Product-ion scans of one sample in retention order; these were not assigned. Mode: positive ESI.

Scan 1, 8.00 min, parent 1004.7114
116.9684/3, 195.0362/23, 262.2581/1, 264.2674/3, 612.6016/5, 630.6123/13, 630.6421/2, 644.6407/2, 648.6207/2, 648.6441/1, 792.6647/41, 792.7369/1, 810.5934/1, 810.6885/16, 842.6862/1, 969.7150/1, 987.7356/2, 1004.7038/100

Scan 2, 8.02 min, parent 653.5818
59.0632/29, 264.2700/3, 265.2728/2, 353.2688/3, 354.2731/3, 381.2996/11, 382.3064/13, 410.3344/1, 520.4379/1, 547.4684/1, 548.4738/6, 575.5036/1, 576.5036/3, 577.5817/1, 605.6135/1, 617.6069/3, 634.6155/1, 635.6163/12, 651.4540/1, 651.5128/1, 653.5757/100

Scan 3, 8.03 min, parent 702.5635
109.1033/1, 135.1180/1, 159.1207/1, 161.0966/1, 223.0600/1, 243.2181/2, 261.2172/2, 263.2394/2, 265.2536/2, 281.0484/2, 297.0754/1, 311.2632/1, 313.2742/2, 317.2478/1, 339.2883/7, 341.0140/1, 355.0730/7, 364.2628/3, 371.1039/6, 405.2969/17, 407.3173/25, 419.2590/3, 429.0927/5, 435.3430/2, 436.2942/1, 445.1262/2, 503.2986/1, 529.4534/3, 561.5254/1, 597.4850/24, 617.5102/1, 640.4916/1, 667.5234/1, 667.5417/4, 685.5291/14, 702.5625/100

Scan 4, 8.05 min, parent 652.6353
237.2224/5, 263.2408/2, 353.2704/14, 355.2878/14, 379.2850/23, 381.3007/100, 407.3158/5, 409.3278/4, 547.4700/52, 575.5035/23, 634.6128/11, 635.5302/5, 652.6330/12

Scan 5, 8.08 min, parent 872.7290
634.6340/3, 651.6472/3, 652.6562/6, 687.6288/100, 693.6651/5, 813.6877/2, 814.7051/5, 855.7047/5

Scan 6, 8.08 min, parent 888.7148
184.0729/10, 830.6641/100, 888.7117/28

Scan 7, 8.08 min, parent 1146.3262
207.0330/1, 221.0847/4, 223.0647/2, 266.9998/3, 281.0521/11, 285.0107/1, 295.1037/2, 297.0831/3, 299.0630/3, 341.0191/11, 355.0710/36, 359.0294/3, 369.1235/2, 371.1024/42, 415.0376/3, 429.0895/37, 445.1204/36, 503.1075/17, 519.1390/9, 577.1269/5, 593.1595/2, 651.1462/3, 667.1771/1, 741.1954/2, 799.1780/1, 815.2119/1, 873.1969/2, 889.2324/3, 1095.2535/4, 1111.2878/42, 1142.6300/3, 1146.3212/100

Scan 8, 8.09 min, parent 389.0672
116.9690/36, 134.9787/3, 152.9869/2, 195.0366/100, 371.0566/14, 389.0720/6

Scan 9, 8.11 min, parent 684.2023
73.0490/1, 147.0661/2, 149.0445/1, 207.0323/3, 221.0841/9, 225.0428/2, 266.9986/4, 281.0510/5, 285.0113/1, 295.1029/2, 299.0627/1, 324.9879/2, 341.0185/29, 355.0706/21, 359.0288/6, 400.9855/4, 415.0362/1, 429.0893/46, 445.1200/1, 475.0031/2, 489.0556/2, 682.0060/1, 684.2013/100

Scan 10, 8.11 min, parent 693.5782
59.0630/24, 221.0860/2, 578.5209/5, 578.5497/1, 691.3618/1, 693.5771/100

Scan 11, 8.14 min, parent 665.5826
119.0864/2, 158.1060/1, 159.1262/2, 171.1227/1, 172.1171/1, 185.1347/1, 190.1672/2, 191.1738/3, 199.1496/1, 203.1834/2, 204.1831/5, 205.1873/1, 214.1647/1, 269.2266/4, 270.2296/7, 271.2358/4, 287.2411/3, 287.2859/2, 288.2380/9, 289.2483/5, 290.2395/2, 341.3042/16, 342.3086/43, 343.3123/42, 344.3114/16, 361.2770/2, 362.2798/10, 363.2817/8, 364.2834/6, 530.4343/1, 629.5261/3, 630.5380/26, 647.5554/6, 648.5537/37, 663.4562/1, 665.5828/100

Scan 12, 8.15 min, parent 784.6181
121.1056/1, 264.2633/1, 264.2773/1, 282.2895/1, 292.3087/1, 303.3033/1, 305.2823/1, 321.3114/1, 339.2912/13, 361.3454/1, 364.2602/1, 367.3187/4, 390.2758/11, 393.3403/2, 395.3527/25, 418.2992/3, 421.3719/1, 446.3378/5, 464.3121/1, 518.3570/1, 574.6015/1, 586.5934/3, 587.5392/1, 599.5095/1, 604.6053/6, 604.6590/1, 622.6055/1, 643.6047/11, 728.5402/5, 728.5774/2, 766.6551/15, 782.0793/1, 784.6151/100

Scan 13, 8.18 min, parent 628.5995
250.2649/2, 262.2557/40, 262.2791/2, 264.2670/13, 266.9913/1, 280.2587/9, 355.0644/10, 371.0973/15, 445.1112/5, 598.6097/13, 610.5662/3, 610.5766/8, 628.5961/100

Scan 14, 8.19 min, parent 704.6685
59.0634/27, 184.0798/6, 265.2450/4, 339.2953/2, 419.2601/8, 430.1093/4, 563.5453/1, 628.6224/3, 704.6711/100

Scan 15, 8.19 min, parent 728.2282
59.0626/14, 400.9832/3, 728.2247/100

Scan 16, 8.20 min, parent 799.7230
264.2686/14, 265.2720/10, 600.6081/2, 601.6090/11, 618.6124/9, 619.6197/40, 637.6306/5, 781.6721/100

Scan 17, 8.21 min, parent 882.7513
59.0634/6, 125.0053/4, 162.9553/12, 184.0741/65, 591.5262/4, 626.6283/6, 644.6263/16, 662.6440/4, 697.5117/5, 699.5780/7, 806.6874/38, 822.5432/16, 822.5730/19, 822.6047/10, 822.6862/9, 822.7111/38, 823.5653/100, 824.7104/5, 852.6707/21, 871.6744/11, 871.7183/5, 879.8330/24

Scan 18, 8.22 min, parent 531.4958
57.0778/3, 107.0525/27, 149.0606/63, 163.1127/18, 167.0697/33, 167.0912/3, 170.1885/3, 205.1225/14, 219.1715/5, 419.3507/100, 419.3708/14, 475.4134/69

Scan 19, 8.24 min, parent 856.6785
184.0737/14, 264.2693/1, 265.2741/1, 339.2878/1, 395.3524/1, 504.3385/1, 646.6437/1, 656.6294/1, 657.6394/2, 658.6420/3, 659.5859/2, 659.6403/1, 660.6397/1, 661.6084/1, 675.6459/1, 676.6534/4, 677.6077/1, 761.5041/1, 780.7015/1, 796.5344/1, 807.5958/1, 808.5822/1, 821.6437/1, 837.7073/1, 838.6980/16, 838.7729/1, 844.6730/12, 845.6772/6, 846.6692/2, 846.7134/1, 852.6788/1, 853.9774/1, 856.6737/100

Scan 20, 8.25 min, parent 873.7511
184.0741/60, 185.0770/14, 186.0790/9, 688.6317/18, 815.6971/100, 838.7000/11, 856.7088/6, 870.6904/7, 870.9098/3

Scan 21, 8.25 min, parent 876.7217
184.0753/10, 504.3435/4, 577.5117/4, 688.6491/4, 689.6387/11, 690.6406/22, 691.6481/100, 691.7067/3, 817.7078/7, 818.6631/70

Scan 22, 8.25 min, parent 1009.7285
184.0730/13, 815.6957/100, 844.6621/3, 844.6873/9, 949.6246/3, 1009.7215/21

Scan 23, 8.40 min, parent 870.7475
59.0636/11, 184.0741/86, 264.2692/10, 614.6227/10, 632.6342/43, 650.6443/7, 794.6862/100, 812.6973/29, 867.9161/14

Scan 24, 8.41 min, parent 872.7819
59.0629/11, 184.0740/100, 185.0770/27, 186.0778/8, 264.2707/7, 265.2738/4, 616.6305/6, 632.6354/5, 633.6368/12, 634.6382/27, 687.6255/23, 795.6917/11, 796.6918/91, 814.6998/24, 869.9154/8

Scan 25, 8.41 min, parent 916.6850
184.0740/6, 733.6132/11, 813.7023/2, 834.6784/18, 856.6540/5, 857.6092/13, 858.6903/69, 916.6760/100

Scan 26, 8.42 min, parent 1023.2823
59.0631/4, 124.9988/1, 184.0733/26, 663.6264/2, 687.6190/2, 828.6498/4, 829.7011/4, 829.7177/3, 829.7384/1, 894.6793/1, 1019.4542/3, 1023.2864/100

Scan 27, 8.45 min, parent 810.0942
59.0600/11, 520.4360/56, 547.4714/11, 548.4636/8, 548.4907/16, 578.5142/11, 774.6562/100, 792.6592/19

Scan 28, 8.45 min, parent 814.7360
264.2685/11, 265.2724/11, 266.2743/3, 615.6267/3, 616.6287/11, 632.6324/5, 633.6344/12, 634.6389/34, 652.6502/5, 795.6877/3, 796.6895/100

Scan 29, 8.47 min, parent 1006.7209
116.9681/1, 195.0354/23, 264.2666/3, 330.2771/1, 331.2833/1, 535.3061/2, 561.5255/1, 614.6163/3, 632.6295/16, 638.4092/7, 650.6378/3, 794.6866/36, 812.6920/16, 831.5859/2, 831.6019/1, 843.5847/3, 865.6707/1, 902.6520/1, 902.6664/1, 920.6536/1, 946.6392/2, 948.7395/2, 989.7577/2, 989.7874/2, 1006.7241/100

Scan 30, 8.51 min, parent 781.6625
59.0651/5, 321.2104/10, 339.2164/5, 377.2373/6, 436.3494/2, 482.3879/4, 508.3972/5, 549.4852/4, 640.5677/1, 661.5110/26, 720.5720/2, 721.5264/72, 721.6083/6, 722.5324/3, 722.5547/2, 746.6099/3, 746.6340/8, 764.6574/6, 781.6616/100

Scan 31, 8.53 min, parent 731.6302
59.0623/21, 69.0444/13, 184.0704/10, 195.0304/7, 270.2609/5, 339.2897/100, 340.2870/51, 392.2979/29, 393.2946/24, 393.3149/20, 409.3322/17, 410.3222/10, 460.3339/11, 590.5539/46, 598.5012/8, 626.5182/29, 714.5727/22

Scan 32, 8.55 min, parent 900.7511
59.0623/3, 59.0713/1, 195.0377/4, 237.0796/2, 253.0881/10, 279.1045/1, 601.5205/5, 603.4564/1, 603.5353/6, 627.4520/1, 645.5358/1, 680.6617/2, 706.6493/4, 706.6975/1, 715.6545/16, 759.6006/1, 824.6928/7, 837.7048/1, 840.4909/1, 840.6824/1, 840.7107/1, 842.6523/4, 842.6907/4, 844.6818/1, 865.6650/2, 865.6971/4, 865.7291/1, 866.6483/2, 883.6888/2, 883.7539/1, 883.7772/1, 897.9042/3, 900.7445/100

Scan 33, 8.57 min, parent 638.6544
59.0628/19, 339.2850/10, 341.2959/4, 349.0919/1, 509.1753/1, 565.2192/1, 603.5304/19, 621.3091/33, 638.6535/100

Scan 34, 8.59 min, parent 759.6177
147.0644/10, 149.0448/7, 207.0304/10, 221.0835/26, 222.0846/10, 225.0423/5, 266.9988/7, 281.0509/100, 282.0511/62, 295.1015/5, 299.0627/21, 300.0615/13, 326.9661/13, 327.9665/7, 341.0175/42, 342.0177/36, 355.0689/34, 356.0694/29, 359.0276/8, 360.0255/7, 415.0370/33, 416.0335/34, 429.0895/37, 430.0895/58, 476.0026/4, 503.1048/40, 504.1050/99, 742.1879/5, 756.7748/5, 759.6188/20

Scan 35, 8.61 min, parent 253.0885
59.0633/41, 88.9377/4, 114.9535/4, 116.9688/74, 134.9796/7, 152.9889/4, 195.0359/100, 253.0913/9

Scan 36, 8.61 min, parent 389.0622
116.9684/34, 134.9769/5, 152.9895/3, 195.0363/100, 329.0049/3, 371.0545/23, 389.0618/7

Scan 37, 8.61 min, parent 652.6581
266.2843/2, 284.2957/8, 302.2857/2, 302.3029/4, 368.3835/9, 616.6160/2, 616.6348/4, 634.6370/46, 634.6617/13, 652.6550/100

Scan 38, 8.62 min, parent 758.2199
73.0494/1, 147.0660/4, 149.0453/3, 207.0322/3, 221.0847/11, 225.0425/2, 239.0953/1, 266.9987/2, 281.0512/40, 295.1031/3, 299.0610/10, 324.9853/1, 326.9654/5, 341.0178/21, 344.9742/1, 355.0700/18, 359.0275/4, 369.1211/2, 400.9826/1, 415.0362/18, 429.0884/29, 475.0037/2, 503.1064/40, 563.0728/1, 741.1927/2, 755.7882/2, 758.2156/100

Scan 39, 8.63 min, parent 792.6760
147.0658/4, 155.1083/3, 181.1228/3, 184.0721/17, 225.0374/3, 264.2670/6, 265.2706/2, 281.0425/9, 281.0562/6, 326.9652/7, 341.0161/21, 344.9773/11, 355.0708/14, 359.0306/7, 415.0330/9, 491.3740/75, 493.3867/100, 495.4066/38, 503.1135/5, 519.4005/60, 577.5160/33, 603.5243/46, 605.5530/14, 606.5526/11, 607.5520/82, 641.5460/9, 651.5216/35, 651.5752/12, 734.5583/24, 734.6002/4, 775.6160/16, 775.6483/14

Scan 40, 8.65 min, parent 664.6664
59.0621/7, 59.0660/2, 264.2498/4, 264.2661/25, 266.2940/2, 282.2792/4, 395.2540/3, 496.2516/1, 549.4758/4, 628.6332/8, 629.5415/8, 646.6356/42, 646.6574/27, 647.5479/11, 647.5847/6, 651.4225/3, 664.6647/100

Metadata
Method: positive ion mode
Run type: pooled QC
Data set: Metabolomics Workbench ST000667 - GNPS - Diabetic Microvascular Plasma/Tissue Comparison
